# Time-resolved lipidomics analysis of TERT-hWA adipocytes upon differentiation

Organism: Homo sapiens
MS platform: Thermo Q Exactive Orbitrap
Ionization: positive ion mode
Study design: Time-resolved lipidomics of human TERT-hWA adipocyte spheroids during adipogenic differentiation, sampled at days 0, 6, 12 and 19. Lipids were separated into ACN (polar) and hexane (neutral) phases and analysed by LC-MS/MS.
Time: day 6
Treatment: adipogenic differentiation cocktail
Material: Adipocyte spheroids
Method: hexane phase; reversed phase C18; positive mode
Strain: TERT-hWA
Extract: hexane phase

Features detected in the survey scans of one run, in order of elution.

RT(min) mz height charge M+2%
32.67 786.8258 2.2e5 - -
32.67 846.8266 2.1e5 2 -
32.67 317.1152 2.0e5 - -
32.67 635.3781 1.6e5 - -
32.67 710.8513 1.6e5 2 -
32.67 948.8068 1.6e5 - -
32.67 914.8145 1.5e5 - -
32.67 1016.7961 1.4e5 - -
32.67 982.8022 1.4e5 - -
32.67 807.8217 1.3e5 - -
32.67 773.8288 1.3e5 - -
32.67 844.7935 1.2e5 - -
32.67 875.8090 1.2e5 - -
32.67 1084.7824 1.1e5 - -
32.67 1050.7906 1.1e5 - -
32.67 261.1312 1.1e5 - -
32.67 358.2510 1.0e5 - -
32.67 406.9530 9.6e4 - -
32.67 676.8582 8.9e4 2 -
32.67 909.8021 8.7e4 - -
32.67 331.2100 8.6e4 - -
32.67 943.7964 8.5e4 - -
32.67 533.3417 8.5e4 - -
32.67 549.8614 8.4e4 - -
32.67 1017.3002 7.6e4 - -
32.67 536.8789 6.7e4 - -
32.67 1152.7717 5.7e4 - -
32.71 640.8343 1.7e5 - -
32.71 854.8136 1.6e5 - -
32.71 880.8202 1.6e5 - -
32.71 990.7889 1.3e5 1 -
32.71 912.7806 7.4e4 - -
32.71 671.8476 4.9e4 - -
32.76 271.0332 2.2e5 - -
32.76 283.2133 7.4e4 - -
32.76 269.1976 7.2e4 - -
32.76 437.2551 6.5e4 - -
32.76 485.3597 3.9e4 - -
32.80 314.0980 4.3e4 - -
32.80 952.8224 3.3e4 - -
32.80 1088.7997 2.2e4 - -
32.85 578.8459 7.5e4 - -
32.85 646.8332 5.7e4 - -
32.85 714.8207 4.5e4 - -
32.85 850.7965 4.3e4 - -
32.85 782.8080 4.0e4 - -
32.85 252.1600 3.4e4 - -
32.85 355.2872 2.9e4 - -
32.85 648.8285 2.0e4 - -
32.85 716.8141 2.0e4 - -
32.85 749.8589 1.5e4 - -
32.89 306.8953 1.0e5 - -
32.89 442.8707 9.7e4 - -
32.89 510.8584 8.5e4 - -
32.89 374.8830 7.5e4 - -
32.89 355.0122 7.4e4 - -
32.89 308.8909 4.1e4 - -
32.89 444.8659 3.9e4 - -
32.89 357.0090 3.8e4 - -
32.89 376.8782 3.3e4 - -
32.89 512.8537 3.1e4 - -
32.89 359.0077 2.6e4 - -
32.89 580.8410 2.5e4 - -
32.89 588.8213 2.0e4 - -
32.89 546.8933 1.6e4 - -
32.94 764.8346 2.6e4 - -
32.94 409.9219 2.2e4 - -
32.94 516.8152 2.2e4 - -
32.94 832.8226 2.0e4 - -
32.94 341.9340 2.0e4 - -
32.94 439.8737 1.9e4 - -
32.94 644.8338 1.9e4 - -
32.94 900.8109 1.9e4 - -
32.94 822.8015 1.8e4 - -
32.94 712.8215 1.6e4 - -
32.94 507.8615 1.5e4 - -
32.94 630.8072 1.4e4 - -
32.94 575.8489 1.4e4 - -
32.94 848.7968 1.4e4 - -
32.94 890.7873 1.3e4 - -
32.94 311.9299 1.0e4 - -
32.98 272.9451 1.4e5 1 13
32.98 628.8601 4.4e4 - -
32.98 696.8472 3.5e4 - -
32.98 550.8528 3.4e4 - -
32.98 508.8589 3.4e4 - -
32.98 618.8397 3.4e4 - -
32.98 277.1764 2.7e4 - -
32.98 576.8460 2.3e4 - -
32.98 754.8135 2.1e4 - -
32.98 303.8980 2.1e4 - -
32.98 494.8320 2.1e4 - -
32.98 562.8193 1.8e4 - -
32.98 584.8032 1.7e4 - -
32.98 838.7799 1.6e4 - -
32.98 398.8917 1.4e4 - -
32.98 466.8794 1.4e4 - -
32.98 652.7902 1.4e4 - -
32.98 437.8753 1.2e4 - -
33.03 492.8857 8.7e4 - -
